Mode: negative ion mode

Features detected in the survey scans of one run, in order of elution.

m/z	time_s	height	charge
116.929	149	1.8e1	-
134.985	149	8.1e0	-
496.931	149	6.1e0	-
118.996	149	4.1e0	-
152.900	150	1.0e1	-
150.908	150	4.1e0	-
173.871	150	4.1e0	-
197.044	151	2.0e0	-
116.926	152	1.5e1	-
125.023	152	8.1e0	-
359.101	152	3.0e0	-
114.056	153	6.1e0	-
164.894	153	5.1e0	-
151.915	153	3.0e0	-
178.976	154	1.2e1	-
103.919	154	1.0e1	-
134.864	154	4.1e0	-
481.028	154	1.4e1	-
506.949	155	1.4e1	-
146.934	155	1.2e1	-
118.988	156	7.1e0	-
112.990	157	7.1e0	-
142.895	158	3.0e0	-
114.055	159	2.6e1	-
116.925	159	1.6e1	-
156.065	160	9.1e0	-
115.924	160	7.1e0	-
133.047	161	9.1e0	-
178.831	161	3.0e0	-
101.019	161	3.0e0	-
102.949	161	1.9e1	-
103.923	161	1.1e1	-
152.899	161	5.1e0	-
480.026	161	5.1e0	-
833.290	162	1.9e1	-
161.040	162	7.8e0	-
118.994	162	4.1e0	-
158.888	162	3.4e0	-
117.933	163	3.0e0	-
134.989	163	7.1e0	-
173.876	163	5.1e0	-
153.897	164	2.0e0	-
116.928	164	2.0e1	-
102.947	164	1.3e1	-
178.837	164	3.0e0	-
565.049	165	7.1e0	-
768.154	165	2.1e1	-
501.155	165	9.1e0	-
1049.295	165	7.1e0	-
196.898	165	2.0e0	-
180.851	166	3.0e0	-
485.121	166	3.0e0	-
138.056	166	2.6e1	-
162.986	166	1.0e1	-
136.035	166	2.0e0	-
563.137	166	2.0e0	-
165.902	167	5.1e0	-
183.011	168	1.8e1	-
339.118	169	2.4e1	-
101.941	169	5.1e0	-
118.995	170	8.5e0	-
154.911	170	2.0e0	-
375.043	170	2.1e1	-
383.950	171	1.0e1	-
611.160	171	9.1e0	-
833.318	171	4.1e0	-
555.151	171	3.0e0	-
1832.646	171	2.0e0	-
481.073	172	2.7e1	-
579.016	172	1.0e1	-
152.902	172	8.0e0	-
138.006	172	3.0e0	-
162.893	174	5.1e0	-
176.841	174	4.6e0	-
183.016	174	1.7e1	-
178.982	174	1.1e1	-
118.991	174	5.1e0	-
180.843	175	2.0e0	-
173.872	175	6.1e0	-
116.930	176	2.3e1	-
178.978	176	7.1e0	-
218.866	176	6.1e0	-
128.923	176	3.0e0	-
672.166	176	3.0e0	-
102.950	177	2.2e1	-
178.845	177	4.2e0	-
210.958	177	2.0e0	-
161.898	177	3.0e0	-
116.927	178	2.1e1	-
780.109	178	1.5e1	-
729.200	178	2.0e1	-
134.982	178	9.7e0	-
138.014	179	2.0e0	-
386.050	180	6.1e0	-
174.953	180	3.0e0	-
115.922	180	8.1e0	-
118.934	180	4.1e0	-
103.921	181	1.1e1	-
305.078	181	2.0e0	-
429.134	181	1.3e1	-
117.937	181	9.1e0	-
173.868	181	5.1e0	-
180.850	181	4.1e0	-
134.863	182	4.2e0	-
171.873	182	2.0e0	-
457.178	183	3.0e0	-
160.896	184	8.1e0	-
158.893	184	4.1e0	-
102.950	185	2.2e1	-
162.981	185	9.7e0	-
134.046	185	2.0e0	-
371.106	185	8.1e0	-
146.938	186	1.2e1	-
162.892	186	8.1e0	-
134.872	186	4.1e0	-
223.068	187	6.1e0	-
101.946	187	4.1e0	-
116.930	188	2.0e1	-
162.896	188	9.1e0	-
103.917	188	8.1e0	-
100.929	188	3.0e0	-
183.014	189	1.6e1	-
418.048	189	5.1e0	-
393.096	190	2.9e1	-
101.024	190	1.7e1	-
101.027	190	9.1e0	-
173.874	191	9.1e0	-
373.046	193	1.4e1	-
401.021	193	8.1e0	-
112.988	193	5.1e0	-
118.988	193	5.1e0	-
204.084	194	1.0e1	-
128.924	194	3.0e0	-
535.057	194	3.0e0	-
429.145	195	1.7e1	-
267.090	197	3.2e1	-
112.981	197	5.1e0	-
388.079	198	1.2e1	-
713.236	199	1.6e1	-
206.969	199	1.2e1	-
147.893	199	4.1e0	-
784.149	199	2.3e1	-
134.988	199	1.0e1	-
526.140	199	9.3e0	-
272.091	199	2.0e0	-
391.135	200	4.1e0	-
640.173	200	3.4e0	-
861.235	201	6.1e0	-
116.927	203	3.2e1	-
614.004	203	1.9e1	-
618.987	203	1.0e1	-
1011.190	203	3.0e1	-
972.161	203	1.9e1	-
414.004	203	1.0e1	-
226.878	204	2.2e1	-
1445.137	204	2.6e1	1
513.067	204	9.7e0	-
461.036	205	2.5e1	-
721.000	205	2.0e1	-
325.103	205	1.9e1	-
210.898	205	7.1e0	-
417.097	206	2.7e1	-
103.919	208	9.1e0	-
178.976	209	1.1e1	-
102.949	209	1.6e1	-
103.924	209	1.3e1	-
162.984	209	1.1e1	-
190.922	209	6.1e0	-
112.987	210	6.9e0	-
389.075	211	2.7e1	-
1057.322	211	4.1e0	-
636.164	212	1.4e1	-
134.867	212	4.1e0	-
183.015	213	1.8e1	-
456.091	213	1.1e1	-
293.126	214	2.3e1	-
118.991	214	7.0e0	-
758.284	214	3.0e0	-
784.154	216	1.6e1	-
178.837	216	4.1e0	-
448.063	217	1.6e1	-
785.137	217	7.0e0	-
175.064	217	1.1e1	-
445.052	217	3.0e0	-
495.047	218	5.1e0	-
146.936	220	1.1e1	-
784.143	220	1.2e1	-
262.864	220	6.1e0	-
102.950	221	2.2e1	-
247.059	221	3.2e1	-
451.043	221	1.4e1	-
134.985	222	9.1e0	-
456.112	222	5.1e0	-
509.109	222	1.7e1	-
229.012	222	4.1e0	-
103.922	223	7.1e0	-
386.121	225	7.5e0	-
229.018	225	4.1e0	-
162.981	226	8.8e0	-
134.984	226	8.1e0	-
